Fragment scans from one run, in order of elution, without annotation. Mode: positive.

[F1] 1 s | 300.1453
> 25 %: [283.1854]
5–25 %: [106.0165	124.0851	143.0796	157.2004	199.1283	200.0912	215.1763	223.1783	225.2417	265.1742	281.2993]
≤ 5 %: [216.1697]

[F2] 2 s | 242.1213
> 25 %: [200.2816	206.3227	207.4130	214.3381	224.3961	225.3232]
5–25 %: [81.2255	82.9656	108.2701	113.0998	196.3339]
≤ 5 %: [106.1504]

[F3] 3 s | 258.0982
> 25 %: [258.0967]
≤ 5 %: [201.1944	216.8256]

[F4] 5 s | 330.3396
> 25 %: [330.3370]
≤ 5 %: [145.1043	145.9251	188.8658	225.9666	235.9276	247.0198	294.9087	319.7671]

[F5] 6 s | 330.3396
> 25 %: [251.8270	253.1073	254.0927	255.0755	311.0170	312.3224]
5–25 %: [112.0958	118.0716	122.0734	171.1999	180.9391	229.1745	247.9659	263.1125	270.2137	272.2683]
≤ 5 %: [105.0647	120.0861	261.0972]

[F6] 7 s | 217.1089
> 25 %: [155.0753	173.1482	199.1127]
5–25 %: [111.1353	129.0973	198.2239]
≤ 5 %: [85.0661	157.0063	158.0515	175.1942]

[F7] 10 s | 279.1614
> 25 %: [148.9736	205.1118]
5–25 %: [81.0956	121.1182	161.1599	175.1872	204.1368	219.0454]
≤ 5 %: [94.9892	123.0041	133.0594	155.1005	171.1781	177.1556	181.0288	193.0656	196.9794	207.9396]

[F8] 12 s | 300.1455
> 25 %: [182.0900	198.2303	257.9951	268.2945	283.2820]
5–25 %: [79.1017	125.0793	195.1957	240.1041	244.0520	246.2401	281.1989]
≤ 5 %: [200.1693	259.0591]

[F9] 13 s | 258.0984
> 25 %: [258.0969]
≤ 5 %: [149.0823	161.0935	183.8978	184.1407	186.0582	218.2756	229.0266	235.9225]

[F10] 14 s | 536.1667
> 25 %: [149.0453	299.0625	415.0371]
5–25 %: [152.8447	167.0559	182.8402	186.8176	201.9336	221.0859	223.0635	227.9592	265.8505	270.2810	281.0516	300.7159	324.0502	344.9766	358.7940	359.0294	391.0477	403.0797	420.6636]

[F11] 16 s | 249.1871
> 25 %: [161.0963]
5–25 %: [104.9922	112.8504	118.0776	160.1244	161.8260	168.1543	176.1195	225.8486]
≤ 5 %: [92.0989	152.1714]

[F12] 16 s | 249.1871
> 25 %: [161.1173	176.2002]
5–25 %: [160.2017	174.8291]
≤ 5 %: [137.1642	163.1683	177.1505	207.9524	231.2745]

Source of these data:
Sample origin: Homo sapiens
Instrument: LTQ Orbitrap Velos
Sample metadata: time: 48 h; treatment: viral protein N plasmid; strain: HEK293T; material: cells
Dataset: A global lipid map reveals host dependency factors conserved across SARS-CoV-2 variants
